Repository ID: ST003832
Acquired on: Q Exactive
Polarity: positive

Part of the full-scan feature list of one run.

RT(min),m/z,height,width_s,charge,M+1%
3.76,283.064,7.8e4,28,-,-
3.76,250.092,7.0e4,22,-,-
3.76,393.131,5.8e4,22,-,-
3.76,196.126,5.2e4,12,-,-
3.76,168.123,4.7e4,13,-,-
3.78,180.150,2.3e5,33,-,-
3.78,663.453,6.5e4,13,-,-
3.78,207.018,5.8e4,29,-,-
3.78,795.571,5.3e4,9,-,-
3.81,180.097,3.4e5,7,-,-
3.81,301.102,1.6e5,25,-,-
3.81,356.135,1.4e5,24,-,-
3.81,343.063,1.1e5,54,-,-
3.81,74.060,9.3e4,33,-,-
3.81,200.092,7.6e4,22,-,-
3.81,169.097,7.6e4,54,-,-
3.81,93.021,7.4e4,151,-,-
3.81,176.055,5.3e4,12,-,-
3.83,220.081,2.8e5,74,-,-
3.83,181.084,2.6e5,39,-,-
3.83,790.560,1.9e5,62,1,47
3.83,627.534,7.1e4,21,-,-
3.86,215.103,3.3e5,39,-,-
3.86,72.044,2.8e5,6,-,-
3.86,632.183,2.5e5,37,1,26
3.86,368.135,1.1e5,15,-,-
3.86,757.555,6.8e4,16,-,-
3.86,226.118,6.5e4,22,-,-
3.86,384.131,6.2e4,12,-,-
3.86,87.511,4.6e4,12,-,-
3.88,434.312,2.4e5,28,1,25
3.88,650.194,2.3e5,30,1,25
3.88,420.094,1.9e5,51,-,-
3.88,84.508,1.7e5,19,-,-
3.88,302.070,7.3e4,13,-,-
3.88,831.572,6.8e4,13,-,-
3.88,798.631,6.4e4,22,-,-
3.88,419.098,6.3e4,13,-,-
3.88,787.666,5.8e4,12,-,-
3.88,905.593,5.5e4,25,-,-
3.88,84.284,4.6e4,9,-,-
3.91,180.022,2.2e5,45,-,-
3.91,88.039,1.2e5,34,-,-
3.91,586.225,1.1e5,42,-,-
3.91,200.119,7.3e4,13,-,-
3.91,767.539,6.8e4,28,-,-
3.93,206.083,1.5e5,34,-,-
3.93,143.075,1.1e5,7,-,-
3.93,143.154,9.3e4,54,-,-
3.96,72.044,2.6e5,24,-,-
3.96,284.060,2.2e5,36,-,-
3.96,138.056,1.8e5,25,-,-
3.96,481.195,1.6e5,37,-,-
3.96,477.044,1.1e5,48,-,-
3.96,163.079,8.4e4,30,-,-
3.96,176.139,7.3e4,15,-,-
3.98,287.087,2.0e5,28,-,-
3.98,144.079,1.5e5,22,-,-
3.98,514.138,8.0e4,13,-,-
3.98,544.169,8.0e4,28,-,-
3.98,508.075,7.9e4,15,-,-
3.98,236.076,7.2e4,39,-,-
3.98,256.850,7.1e4,19,-,-
3.98,172.097,5.5e4,24,-,-
3.98,488.112,5.4e4,13,-,-
4.01,486.089,8.5e4,13,-,-
4.01,228.123,6.9e4,10,-,-
4.01,237.196,5.9e4,21,-,-
4.03,492.100,3.9e5,49,-,-
4.03,180.066,1.2e5,31,-,-
4.03,590.173,8.5e4,25,-,-
4.03,344.117,8.0e4,45,-,-
4.03,949.164,7.8e4,18,-,-
4.03,310.113,7.1e4,19,-,-
4.03,200.103,6.3e4,9,-,-
4.03,296.131,6.1e4,9,-,-
4.03,131.053,5.9e4,9,-,-
4.06,167.045,2.5e5,27,-,-
4.06,509.071,2.3e5,52,-,-
4.06,214.119,1.1e5,33,-,-
4.06,674.174,1.1e5,27,-,-
4.06,112.039,1.1e5,24,-,-
4.06,574.178,7.5e4,28,-,-
4.06,495.130,6.3e4,21,-,-
4.06,224.128,6.3e4,24,-,-
4.06,675.542,6.0e4,18,-,-
4.08,587.221,4.9e5,45,1,23
4.08,160.043,3.9e5,59,-,-
4.08,203.054,3.4e5,58,-,-
4.08,347.077,2.4e5,74,-,-
4.08,618.167,2.0e5,33,-,-
4.08,233.046,1.4e5,46,-,-
4.08,143.087,1.2e5,9,-,-
4.08,495.102,9.3e4,43,-,-
4.08,656.164,9.0e4,21,-,-
4.08,202.107,8.5e4,25,-,-
4.08,187.041,8.3e4,46,-,-
4.08,286.079,7.2e4,19,-,-
4.08,473.140,6.0e4,13,-,-
4.10,386.074,2.5e5,39,-,-
